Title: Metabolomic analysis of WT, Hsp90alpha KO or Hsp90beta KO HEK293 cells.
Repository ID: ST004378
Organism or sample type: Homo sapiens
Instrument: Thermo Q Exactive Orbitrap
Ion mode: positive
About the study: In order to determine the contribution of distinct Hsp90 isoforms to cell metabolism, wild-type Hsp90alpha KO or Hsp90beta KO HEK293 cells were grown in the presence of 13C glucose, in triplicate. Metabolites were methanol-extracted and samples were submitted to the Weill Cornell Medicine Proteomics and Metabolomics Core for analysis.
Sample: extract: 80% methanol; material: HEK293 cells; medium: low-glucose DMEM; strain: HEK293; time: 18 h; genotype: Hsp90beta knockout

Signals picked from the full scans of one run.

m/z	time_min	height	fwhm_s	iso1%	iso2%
396.258	1.83	1.7e5	15	22	-
514.322	1.83	1.5e5	16	28	-
404.219	1.83	1.5e5	15	24	-
103.075	1.83	1.5e5	16	-	-
473.264	1.83	1.3e5	16	37	-
359.239	1.83	9.7e4	16	-	-
444.331	1.83	8.4e4	14	-	-
718.536	1.83	4.4e4	14	-	-
409.174	1.83	4.3e4	20	-	-
701.558	1.83	3.9e4	16	46	-
612.182	1.83	3.3e4	14	-	-
396.331	1.83	2.7e4	7	-	-
88.820	1.83	2.6e4	10	-	-
495.152	1.83	2.5e4	13	-	-
89.059	1.83	2.4e4	20	-	-
387.193	1.85	3.0e5	15	22	-
310.258	1.85	1.4e5	14	20	-
175.133	1.85	1.1e5	15	-	-
281.138	1.85	9.7e4	16	-	-
453.167	1.85	9.0e4	18	30	-
703.573	1.85	4.0e4	13	-	-
353.285	1.85	3.0e4	18	-	-
542.670	1.85	2.9e4	5	-	-
460.269	1.85	2.8e4	15	-	-
352.152	1.85	2.5e4	11	-	-
354.262	1.87	2.7e5	16	18	26
387.180	1.87	1.6e5	15	28	-
324.201	1.87	1.5e5	14	-	-
338.217	1.87	1.3e5	14	18	-
485.358	1.87	6.4e4	16	-	-
337.258	1.87	6.3e4	13	-	-
311.126	1.87	4.0e4	10	-	-
119.085	1.87	3.9e4	13	-	-
354.327	1.87	3.5e4	11	-	-
498.310	1.87	2.7e4	10	-	-
404.206	1.89	2.5e5	16	30	-
256.190	1.89	8.0e4	16	-	-
738.447	1.89	6.6e4	15	78	-
760.460	1.89	6.4e4	15	-	-
316.211	1.89	5.8e4	18	-	-
326.254	1.89	5.1e4	13	-	-
368.228	1.89	4.6e4	18	-	-
443.272	1.89	3.2e4	10	-	-
83.058	1.89	3.0e4	35	-	-
782.472	1.89	2.7e4	19	-	-
760.962	1.89	2.6e4	16	-	-
284.185	1.91	2.4e5	15	17	-
142.134	1.91	1.2e5	143	-	-
716.434	1.91	9.7e4	14	73	-
243.183	1.91	9.2e4	14	25	-
280.175	1.91	7.4e4	13	-	-
370.280	1.91	6.2e4	14	-	-
401.262	1.91	2.7e4	17	-	-
704.577	1.91	2.4e4	9	-	-
606.369	1.93	2.1e5	18	21	-
672.408	1.93	1.5e5	16	32	-
694.923	1.93	8.2e4	15	69	-
165.091	1.93	6.9e4	19	-	-
399.246	1.93	4.8e4	18	-	-
527.661	1.93	2.8e4	11	-	-
409.161	1.93	2.8e4	10	-	-
187.096	1.93	2.4e4	15	-	-
628.382	1.95	1.8e5	18	70	-
650.395	1.95	1.7e5	19	70	-
312.238	1.95	1.2e5	11	-	-
342.249	1.95	8.6e4	11	-	-
295.211	1.95	4.0e4	10	-	-
252.159	1.95	3.6e4	14	-	-
584.356	1.97	1.6e5	24	71	-
251.185	1.97	1.1e5	11	-	-
540.330	1.97	1.0e5	23	56	-
281.196	1.97	7.2e4	11	-	-
268.211	1.97	5.6e4	13	-	-
496.303	1.97	5.3e4	21	-	-
191.164	1.97	4.8e4	17	-	-
328.232	1.97	3.9e4	8	-	-
379.248	1.97	3.0e4	17	-	-
288.253	1.97	2.7e4	11	-	-
74.096	1.99	2.7e5	122	-	-
254.196	1.99	2.1e5	10	14	-
562.343	1.99	1.4e5	20	56	-
694.421	1.99	1.1e5	19	-	-
672.910	1.99	1.1e5	18	-	-
606.871	1.99	1.1e5	22	41	-
518.317	1.99	8.2e4	22	53	-
652.411	1.99	5.1e4	19	-	-
421.259	1.99	4.1e4	19	-	-
696.436	1.99	2.6e4	14	-	-
284.206	2.02	6.6e4	12	-	-
238.143	2.02	2.8e4	17	-	-
377.233	2.02	2.7e4	18	-	-
210.170	2.04	6.2e4	13	-	-
207.159	2.04	3.5e4	22	-	-
193.143	2.06	1.6e5	14	-	-
223.154	2.08	1.5e5	10	14	-
240.180	2.08	1.3e5	10	-	-
564.359	2.08	9.5e4	17	28	-
608.385	2.08	6.5e4	18	32	-
648.380	2.08	6.0e4	18	37	-
692.405	2.08	5.2e4	18	-	-
